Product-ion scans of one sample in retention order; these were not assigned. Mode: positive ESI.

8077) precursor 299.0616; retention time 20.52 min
[59.950, 66]; [68.983, 64]; [73.047, 98]; [91.057, 70]; [92.917, 67]; [110.961, 64]; [227.039, 119]; [248.986, 80]; [267.017, 119]; [268.997, 168]
[283.048, 654]; [285.028, 999]; [299.061, 109]

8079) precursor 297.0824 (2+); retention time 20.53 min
[73.047, 30]; [91.057, 24]; [225.042, 26]; [266.998, 35]; [281.050, 109]; [283.030, 189]; [299.061, 999]

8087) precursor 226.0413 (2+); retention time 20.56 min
[91.054, 25]; [226.042, 35]; [228.040, 999]; [230.020, 86]

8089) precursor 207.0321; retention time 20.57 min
[176.985, 81]; [191.001, 85]; [192.979, 125]; [207.031, 999]

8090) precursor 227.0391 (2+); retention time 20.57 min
[50.025, 30]; [53.756, 35]; [65.997, 38]; [83.085, 48]; [90.532, 48]; [136.816, 43]; [174.079, 47]; [211.029, 38]; [227.039, 122]; [229.037, 999]
[231.016, 157]

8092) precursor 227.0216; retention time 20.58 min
[78.007, 888]; [91.054, 942]; [171.900, 915]; [211.026, 999]

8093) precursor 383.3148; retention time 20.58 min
[57.070, 843]; [67.054, 221]; [71.085, 999]; [71.089, 158]; [81.070, 477]; [85.101, 570]; [95.085, 823]; [155.142, 785]; [190.153, 138]; [279.098, 148]

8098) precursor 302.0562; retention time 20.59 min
[51.934, 770]; [67.963, 791]; [91.991, 938]; [124.136, 968]; [156.857, 999]

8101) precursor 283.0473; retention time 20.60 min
[50.953, 22]; [69.068, 43]; [73.045, 94]; [73.049, 64]; [75.042, 46]; [75.046, 34]; [91.055, 143]; [93.052, 59]; [109.021, 31]; [227.040, 45]
[250.985, 47]; [267.016, 178]; [268.996, 529]; [283.048, 999]

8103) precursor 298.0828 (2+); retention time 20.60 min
[91.057, 25]; [267.999, 35]; [282.050, 89]; [284.030, 182]; [300.061, 999]

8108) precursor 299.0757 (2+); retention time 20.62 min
[73.047, 27]; [227.040, 21]; [267.017, 20]; [268.996, 30]; [283.048, 109]; [285.027, 160]; [301.059, 999]

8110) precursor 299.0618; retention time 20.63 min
[54.914, 23]; [73.047, 129]; [75.044, 53]; [91.057, 78]; [152.143, 27]; [192.828, 31]; [211.007, 29]; [227.039, 77]; [235.807, 33]; [267.017, 101]
[268.997, 187]; [271.253, 27]; [283.048, 602]; [284.030, 35]; [285.027, 999]; [299.060, 63]

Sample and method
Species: Homo sapiens
Mass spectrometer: Thermo Q Exactive Orbitrap
Preparation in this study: Cells washed with saline, scraped into cold methanol with internal standards; polar lipids analysed on a C18 column (A549 also on C30), positive mode, Q Exactive Orbitrap, full scan 220-2500 m/z at 140,000 resolution.
This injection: strain: A549; material: lung cancer cells; genotype: wild type; treatment: 13C3 serine tracer; method: reversed phase C18, positive mode; time: 24 hours
Dataset: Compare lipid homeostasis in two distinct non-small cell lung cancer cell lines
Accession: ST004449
